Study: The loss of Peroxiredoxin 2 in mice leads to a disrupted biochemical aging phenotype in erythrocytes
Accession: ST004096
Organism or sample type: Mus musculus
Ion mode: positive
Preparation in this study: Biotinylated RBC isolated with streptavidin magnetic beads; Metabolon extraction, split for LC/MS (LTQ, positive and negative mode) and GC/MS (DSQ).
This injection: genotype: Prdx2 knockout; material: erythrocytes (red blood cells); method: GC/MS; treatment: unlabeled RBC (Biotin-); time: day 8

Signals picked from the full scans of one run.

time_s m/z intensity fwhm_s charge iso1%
819 131.0 7.4e4 3 - -
819 340.5 7.1e4 3 - -
820 77.1 1.0e5 3 - -
820 429.1 6.3e4 3 - -
820 327.0 7.7e4 3 - -
821 146.3 9.7e4 2 - -
821 192.7 8.3e4 7 - -
821 55.1 9.8e4 2 - -
821 192.0 7.0e4 3 - -
821 341.0 1.7e5 3 - -
821 315.0 7.0e4 2 - -
821 316.1 6.7e4 1 - -
822 377.2 9.9e4 1 - -
822 148.2 1.2e5 1 - -
822 72.1 9.0e4 3 - -
822 300.2 6.4e4 3 - -
822 267.2 8.4e4 3 - -
823 96.4 7.1e4 3 - -
823 69.1 6.7e4 6 - -
824 74.1 1.3e5 5 - -
824 93.1 6.8e4 3 - -
825 206.3 1.3e5 3 - -
825 266.9 9.7e4 2 - -
825 192.2 6.4e4 5 - -
825 177.1 8.9e4 2 - -
825 71.5 6.4e4 7 - -
826 191.1 1.4e5 7 - -
826 133.4 7.0e4 2 - -
826 309.3 6.3e4 2 - -
826 133.1 1.5e5 7 - -
826 205.3 8.5e4 2 - -
826 280.1 6.3e4 3 - -
826 206.5 2.1e5 4 - -
827 66.5 7.3e4 1 - -
827 355.2 7.7e4 3 - -
827 221.4 7.1e4 2 - -
827 149.0 6.3e4 1 - -
827 342.1 9.7e4 2 - -
827 415.0 6.3e4 2 - -
828 340.5 6.7e4 1 - -
828 280.6 1.1e5 2 - -
828 97.3 8.3e4 1 - -
828 313.2 7.2e4 2 - -
828 148.1 8.4e4 10 - -
829 327.1 8.0e4 2 - -
829 311.3 9.4e4 3 - -
829 128.7 6.3e4 3 - -
830 206.0 1.3e5 3 - -
830 129.1 7.5e4 5 - -
830 146.7 1.8e5 2 - -
830 283.2 9.8e4 2 - -
830 130.9 8.3e4 2 - -
830 93.0 6.5e4 1 - -
831 193.1 1.2e5 4 - -
831 324.8 7.9e4 1 - -
831 133.0 1.5e5 6 - -
831 57.2 6.6e4 5 - -
832 72.2 1.1e5 4 - -
832 299.1 1.9e5 7 - -
832 191.1 1.7e5 6 - -
832 340.6 9.9e4 3 - -
832 300.2 6.8e4 2 - -
832 119.0 6.3e4 3 - -
833 135.1 7.4e4 2 - -
833 117.2 7.3e4 2 - -
834 146.6 1.8e5 2 - -
834 131.1 6.5e4 4 - -
834 133.4 9.6e4 2 - -
834 355.1 1.3e5 2 - -
834 221.1 1.2e5 2 - -
834 205.4 8.3e4 2 - -
834 265.2 6.9e4 2 - -
835 72.4 1.4e5 2 - -
835 193.0 1.0e5 2 - -
835 327.1 9.2e4 2 - -
835 191.8 7.6e4 2 - -
835 93.0 9.4e4 1 - -
835 135.1 7.3e4 3 - -
836 326.0 7.6e4 1 - -
836 300.1 7.0e4 1 - -
836 266.1 6.3e4 2 - -
836 95.3 9.4e4 2 - -
837 192.1 7.5e4 2 - -
837 69.0 8.7e4 5 - -
837 343.1 8.3e4 1 - -
837 342.1 8.3e4 6 - -
838 430.3 6.4e4 1 - -
838 132.8 1.1e5 1 - -
838 72.1 9.3e4 2 - -
838 325.0 1.1e5 2 - -
838 205.5 8.3e4 2 - -
839 280.6 1.2e5 4 - -
839 204.7 7.4e4 5 - -
839 117.0 7.8e4 1 - -
839 131.1 7.3e4 4 - -
840 190.8 1.4e5 3 - -
840 267.2 9.4e4 4 - -
840 204.3 6.9e4 3 - -
840 205.2 7.8e4 3 - -
841 95.2 8.0e4 2 - -
841 72.5 2.9e5 2 - -
842 269.1 8.7e4 1 - -
842 129.1 6.3e4 5 - -
842 145.4 6.4e4 3 - -
843 149.2 1.1e5 2 - -
843 135.1 7.8e4 1 - -
843 340.2 6.5e4 1 - -
843 429.2 9.5e4 3 - -
844 192.2 8.2e4 3 - -
844 72.3 1.5e5 2 - -
845 298.9 1.5e5 2 - -
845 265.2 9.4e4 1 - -
845 327.1 1.3e5 1 - -
845 253.0 7.3e4 1 - -
846 77.1 9.5e4 3 - -
846 131.2 9.4e4 1 - -
846 340.6 1.5e5 2 - -
846 343.2 6.6e4 3 - -
847 429.0 7.9e4 2 1 37
847 299.1 1.5e5 6 - -
847 205.0 1.2e5 1 - -
847 325.2 7.9e4 2 - -
847 354.7 6.8e4 2 - -
847 115.0 6.3e4 1 - -
848 72.2 1.7e5 1 - -
848 355.1 1.3e5 3 - -
848 148.2 1.0e5 3 - -
848 149.2 7.6e4 3 - -
848 251.1 7.5e4 1 - -
848 130.8 7.3e4 3 - -
848 133.1 1.8e5 11 - -
848 95.1 7.5e4 3 - -
849 190.6 1.1e5 3 - -
849 326.3 8.4e4 2 - -
849 355.9 6.6e4 3 - -
849 325.9 7.6e4 2 - -
849 96.9 7.2e4 3 - -
849 135.1 6.9e4 5 - -
850 145.1 6.3e4 3 - -
850 146.4 1.0e5 2 - -
850 205.9 2.0e5 3 - -
851 190.2 6.8e4 2 - -
851 239.1 6.8e4 2 - -
851 280.3 1.3e5 2 - -
851 340.4 1.2e5 2 - -
851 251.2 8.2e4 1 - -
851 326.2 7.0e4 4 - -
852 221.2 1.8e5 2 1 22
852 210.1 6.4e4 3 - -
853 327.1 1.3e5 3 - -
853 430.2 9.9e4 3 - -
853 145.4 8.3e4 2 - -
853 313.8 7.3e4 2 - -
853 129.2 6.9e4 3 - -
853 204.9 9.5e4 2 - -
853 71.5 7.8e4 2 - -
854 206.3 2.4e5 7 - -
854 74.1 1.7e5 6 - -
854 203.2 6.6e4 3 - -
854 116.7 6.6e4 3 - -
854 205.4 1.2e5 5 - -
854 81.1 6.9e4 2 - -
855 279.8 7.6e4 1 - -
855 131.1 1.1e5 1 - -
855 95.1 7.5e4 3 - -
855 74.6 1.3e5 1 - -
855 194.2 6.7e4 1 - -
856 204.3 7.8e4 1 - -
856 265.1 1.0e5 7 - -
856 87.1 6.8e4 1 - -
856 195.1 6.7e4 1 - -
856 132.1 9.3e4 2 - -
856 191.9 1.0e5 2 - -
857 146.3 1.3e5 2 - -
857 134.1 7.5e4 3 - -
857 268.0 6.7e4 3 - -
857 163.1 6.5e4 5 - -
858 190.4 1.2e5 1 - -
858 340.5 1.1e5 5 - -
858 71.8 7.9e4 1 - -
858 222.1 6.8e4 3 - -
858 177.1 8.2e4 8 - -
858 211.1 6.6e4 1 - -
858 134.7 6.3e4 1 - -
859 95.1 8.5e4 4 - -
859 251.0 6.7e4 3 - -
860 253.2 8.1e4 2 - -
860 313.6 7.0e4 2 1 27
861 116.8 7.7e4 5 - -
861 192.1 1.4e5 3 - -
861 204.3 7.5e4 2 - -
861 431.2 7.0e4 1 1 30
861 266.3 6.6e4 2 - -
861 163.2 6.6e4 3 - -
862 72.2 1.4e5 2 - -
862 280.2 6.7e4 3 - -
862 326.0 6.8e4 2 - -
862 146.4 1.1e5 5 - -
863 264.8 7.7e4 1 - -
863 356.2 6.3e4 2 - -
863 205.7 1.7e5 3 - -
863 415.1 1.2e5 2 - -
863 81.2 7.0e4 4 - -
863 299.2 1.5e5 4 1 27
863 339.0 7.4e4 2 - -
863 190.2 6.6e4 2 - -
864 343.1 1.2e5 3 1 28
864 401.1 7.9e4 1 1 40
864 250.0 7.4e4 1 - -
864 315.2 1.3e5 2 1 36
864 169.0 1.2e5 2 - -
864 230.1 1.0e5 1 - -
864 89.0 7.3e4 1 - -
864 211.1 7.1e4 2 - -
864 161.0 6.7e4 2 - -
864 206.2 2.7e5 2 - -
864 264.7 6.5e4 1 - -
864 219.2 6.3e4 7 - -
864 355.1 1.5e5 2 - -
864 177.0 9.1e4 2 - -
864 298.5 6.7e4 3 - -
865 57.2 6.8e4 2 - -
866 135.3 7.6e4 2 - -
866 283.5 6.7e4 3 - -
866 264.9 9.6e4 2 - -
866 356.0 8.1e4 2 - -
866 354.5 7.1e4 3 - -
866 340.3 1.0e5 2 - -
867 415.0 9.6e4 2 - -
867 163.0 9.2e4 2 - -
867 177.2 8.8e4 4 - -
867 313.4 6.9e4 3 - -
867 324.8 1.1e5 3 - -
867 131.2 8.2e4 2 - -
867 249.1 7.5e4 3 - -
867 103.0 6.5e4 2 - -
867 266.3 8.9e4 3 - -
867 118.7 6.9e4 2 - -
867 323.8 7.7e4 1 - -
867 77.9 6.9e4 2 - -
868 146.7 2.7e5 2 - -
868 206.1 2.1e5 1 - -
868 264.4 8.8e4 2 - -
868 205.1 1.3e5 5 - -
868 145.2 9.0e4 8 - -
868 280.0 1.2e5 2 - -
868 119.0 8.7e4 3 - -
869 135.0 1.0e5 3 - -
869 192.6 9.1e4 2 - -
869 134.3 6.3e4 4 - -
869 249.0 8.0e4 1 - -
869 129.3 7.0e4 3 - -
870 72.3 2.2e5 4 - -
870 355.1 1.3e5 3 - -
870 59.2 9.6e4 2 - -
870 253.0 7.3e4 1 - -
870 146.0 7.2e4 2 - -
870 178.7 6.3e4 2 - -
871 295.3 6.5e4 1 - -
871 133.4 9.7e4 3 - -
871 268.1 7.8e4 2 - -
871 313.2 6.3e4 1 - -
872 81.1 6.7e4 1 - -
872 399.2 6.4e4 2 - -
872 251.1 7.3e4 6 - -
872 129.2 6.4e4 3 - -
872 329.1 6.3e4 1 - -
872 295.1 7.8e4 1 - -
873 96.9 1.2e5 1 - -
873 190.6 1.0e5 1 - -
873 222.0 6.6e4 2 - -
873 428.7 8.3e4 7 - -
873 146.3 1.1e5 4 - -
873 103.0 8.3e4 1 - -
873 265.1 1.5e5 10 - -
873 194.1 9.6e4 1 - -
874 119.0 8.5e4 2 - -
874 340.4 1.5e5 2 - -
874 399.1 7.6e4 1 1 44
874 190.2 6.5e4 4 - -
875 76.1 6.7e4 2 - -
875 339.7 6.4e4 2 - -
875 343.0 1.4e5 3 - -
875 133.8 8.5e4 2 - -
875 134.6 8.3e4 4 - -
876 95.5 1.5e5 1 - -
876 356.2 7.3e4 6 - -
876 326.3 6.5e4 3 - -
876 72.0 1.5e5 3 - -
876 205.7 1.1e5 2 - -
876 69.3 7.4e4 2 - -
876 431.2 7.6e4 3 - -
877 295.2 6.9e4 3 - -
877 339.8 8.6e4 2 - -
877 249.1 8.3e4 2 - -
877 135.1 1.1e5 1 - -
878 266.2 1.1e5 3 - -
878 399.0 6.6e4 2 - -
878 401.1 9.0e4 1 - -
878 343.1 1.5e5 2 - -
878 149.1 1.1e5 1 - -
879 118.0 7.1e4 2 - -
879 204.7 1.5e5 2 - -
879 132.1 8.4e4 5 - -
879 162.9 7.9e4 2 - -
879 118.5 7.9e4 2 - -
879 119.1 1.3e5 1 - -
879 355.5 1.0e5 1 - -
879 146.1 7.4e4 2 - -
879 203.9 7.0e4 2 - -
880 132.5 1.0e5 3 - -
880 145.4 8.2e4 2 - -
880 279.8 1.1e5 1 - -
880 430.9 8.6e4 1 1 31
880 324.2 7.7e4 1 - -
880 250.8 6.9e4 2 - -
881 266.6 1.0e5 3 - -
882 129.0 1.0e5 1 - -
882 326.0 7.1e4 1 - -
882 343.2 2.5e5 4 - -
882 358.1 2.2e5 2 - -
882 344.2 2.0e5 2 - -
882 342.3 1.9e5 1 - -
882 463.7 1.1e5 2 - -
882 278.3 7.7e4 2 - -
882 297.6 7.7e4 2 - -
882 462.1 7.2e4 2 - -
883 180.3 2.6e5 2 - -
883 357.2 2.4e5 2 - -
883 222.3 2.3e5 2 - -
883 356.1 2.1e5 2 - -
883 448.6 1.5e5 1 - -
883 288.3 1.1e5 2 - -
883 87.1 1.0e5 3 - -
883 309.3 6.7e4 3 - -
883 104.1 3.0e5 2 - -
883 86.1 2.6e5 2 - -
883 100.2 1.5e5 2 - -
883 430.0 1.1e5 1 1 45
883 321.5 9.8e4 2 - -
883 62.1 9.7e4 1 - -
883 237.4 9.1e4 2 - -
883 224.3 8.4e4 2 - -
883 415.7 7.5e4 2 - -
883 279.3 7.4e4 5 - -
883 291.2 7.1e4 2 - -
883 252.1 6.3e4 3 - -
883 235.2 2.7e5 2 - -
883 311.4 2.5e5 2 - -
883 54.2 2.4e5 2 - -
883 140.2 2.0e5 2 - -
883 243.1 2.0e5 1 - -
883 240.5 1.7e5 1 - -
883 297.2 1.6e5 2 - -
883 456.8 1.5e5 2 - -
883 244.5 1.5e5 2 - -
883 225.2 1.3e5 2 - -
883 268.2 1.2e5 3 - -
883 238.6 1.1e5 2 - -
883 344.7 1.1e5 2 - -
883 102.1 9.8e4 2 - -
883 363.3 9.5e4 1 - -
883 236.4 9.5e4 2 - -
883 323.2 9.2e4 2 - -
883 223.1 9.0e4 4 - -
883 338.1 7.3e4 3 - -
883 237.1 6.4e4 3 - -
884 231.3 3.1e5 2 - -
884 457.2 3.0e5 2 - -
884 168.2 3.0e5 1 - -
884 211.3 2.9e5 1 - -
884 89.1 2.9e5 2 - -
884 232.3 2.8e5 2 - -
884 90.1 2.8e5 1 - -
884 182.2 2.7e5 2 - -
884 299.4 2.7e5 1 - -
884 313.4 2.6e5 1 - -
884 456.2 2.6e5 2 - -
884 457.7 2.5e5 2 - -
884 300.4 2.5e5 1 - -
884 365.7 2.4e5 1 - -
884 342.1 2.4e5 3 - -
884 312.3 2.4e5 1 - -
884 324.3 2.4e5 2 - -
884 284.2 2.1e5 1 - -
884 315.2 2.0e5 1 - -
884 253.2 1.9e5 2 - -
884 303.4 1.9e5 2 - -
884 239.3 1.9e5 1 - -
884 210.2 1.7e5 2 - -
884 226.3 1.7e5 2 - -
884 345.3 1.7e5 2 1 39
884 258.2 1.7e5 2 - -
884 364.1 1.6e5 2 - -
884 289.4 1.6e5 2 - -
884 242.2 1.6e5 2 - -
884 442.4 1.5e5 1 - -
884 250.2 1.5e5 2 - -
884 244.1 1.5e5 2 - -
884 364.6 1.4e5 1 - -
